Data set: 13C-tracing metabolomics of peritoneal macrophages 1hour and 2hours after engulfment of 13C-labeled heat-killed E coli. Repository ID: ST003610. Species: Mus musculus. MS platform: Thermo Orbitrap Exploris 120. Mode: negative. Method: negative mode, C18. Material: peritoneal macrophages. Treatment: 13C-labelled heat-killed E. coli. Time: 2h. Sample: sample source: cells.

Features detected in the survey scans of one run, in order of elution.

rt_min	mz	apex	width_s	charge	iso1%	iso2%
1.56	84.991	7.3e4	1	-	-	-
1.57	116.972	9.5e4	14	-	-	-
1.58	126.965	4.1e5	2	-	-	-
1.58	80.917	3.7e5	6	-	-	-
1.58	78.919	3.7e5	5	-	-	-
1.59	194.906	3.0e5	5	-	-	-
1.59	187.010	1.1e5	4	-	-	-
1.59	127.001	3.9e5	4	-	-	-
1.59	143.916	2.5e5	36	-	-	-
1.60	141.017	3.6e5	3	-	-	-
1.60	126.965	4.1e5	3	-	-	-
1.60	84.991	7.2e4	6	-	-	-
1.61	80.917	3.5e5	3	-	-	-
1.62	117.929	1.3e5	2	-	-	-
1.62	172.994	8.0e4	2	-	-	-
1.63	112.986	5.1e5	8	-	-	-
1.65	98.025	6.4e4	6	-	-	-
1.65	80.917	3.5e5	1	-	-	-
1.65	102.957	9.4e4	4	-	-	-
1.66	103.040	3.8e5	6	-	-	-
1.66	158.893	5.3e4	4	-	-	-
1.66	112.986	5.1e5	2	-	-	-
1.66	172.994	8.6e4	2	-	-	-
1.67	187.098	2.3e5	1	1	10	-
1.67	187.010	1.3e5	2	-	-	-
1.68	134.047	2.6e5	1	-	-	-
1.68	121.030	8.9e4	10	-	-	-
1.68	83.025	2.5e5	2	-	-	-
1.69	78.919	3.4e5	2	-	-	-
1.69	199.007	1.1e5	1	-	-	-
1.69	174.955	6.8e4	52	-	-	-
1.69	253.061	5.5e4	2	-	-	-
1.69	109.041	6.6e4	6	-	-	-
1.69	237.067	6.0e4	1	-	-	-
1.69	164.072	5.4e4	1	-	-	-
1.70	247.119	8.1e4	1	-	-	-
1.70	217.108	6.7e4	6	-	-	-
1.70	268.059	1.3e5	1	-	-	-
1.70	201.026	1.1e5	67	-	-	-
1.70	229.108	6.1e4	11	-	-	-
1.70	120.901	5.6e4	2	-	-	-
1.71	273.098	2.4e5	2	1	12	-
1.71	118.904	2.0e5	1	-	-	-
1.71	116.907	1.9e5	1	-	-	-
1.71	187.010	1.5e5	4	-	-	-
1.71	218.960	1.2e5	65	-	-	-
1.71	267.081	8.4e4	1	-	-	-
1.71	160.897	7.1e4	2	-	-	-
1.71	275.114	2.4e5	1	1	12	-
1.71	172.994	1.1e5	7	-	-	-
1.71	375.166	8.2e4	2	-	-	-
1.71	343.101	5.9e4	1	-	-	-
1.71	375.039	5.3e4	1	-	-	-
1.72	234.976	3.2e5	68	-	-	-
1.72	259.119	3.2e5	1	1	14	-
1.72	201.113	1.4e5	2	-	-	-
1.72	257.103	1.3e5	1	-	-	-
1.72	243.171	7.3e4	2	-	-	-
1.72	85.030	1.8e5	2	-	-	-
1.72	232.975	1.7e5	66	1	8	-
1.72	220.960	1.1e5	62	-	-	-
1.72	221.958	6.0e4	46	-	-	-
1.72	414.236	5.5e4	1	-	-	-
1.73	261.134	5.4e5	1	1	13	-
1.73	143.916	3.8e5	11	-	-	-
1.73	202.987	3.3e5	19	-	-	-
1.73	236.971	1.3e5	59	-	-	-
1.73	174.970	8.4e4	65	-	-	-
1.73	135.902	5.3e4	6	-	-	-
1.73	188.972	2.6e5	55	1	6	-
1.73	185.028	1.9e5	2	-	-	-
1.73	199.025	5.9e4	1	-	-	-
1.74	360.239	8.2e4	1	-	-	-
1.74	204.944	6.2e4	62	-	-	-
1.74	207.012	3.4e5	1	-	-	-
1.74	235.974	1.1e5	59	-	-	-
1.74	389.182	8.2e4	1	-	-	-
1.74	256.155	7.9e4	1	-	-	-
1.74	277.156	6.0e4	1	-	-	-
1.74	212.020	5.3e4	1	-	-	-
1.74	182.010	2.8e5	2	-	-	-
1.74	353.049	1.8e5	1	1	24	-
1.74	207.106	1.3e5	1	-	-	-
1.74	187.010	1.2e5	5	-	-	-
1.74	178.067	1.1e5	2	-	-	-
1.74	273.134	9.5e4	8	-	-	-
1.74	99.926	8.4e4	11	-	-	-
1.75	145.043	4.7e5	2	1	11	-
1.75	157.087	1.5e5	6	-	-	-
1.75	545.767	1.3e5	1	2	55	-
1.75	213.015	1.1e5	1	-	-	-
1.75	183.005	8.9e4	2	-	-	-
1.75	231.124	8.9e4	2	-	-	-
1.75	174.956	8.8e4	13	-	-	-
1.75	241.996	8.8e4	1	-	-	-
1.75	171.947	7.8e4	7	-	-	-
1.75	231.160	7.6e4	2	-	-	-
1.75	209.095	6.9e4	1	-	-	-
1.75	160.939	6.1e4	13	-	-	-
1.75	206.945	5.7e4	10	-	-	-
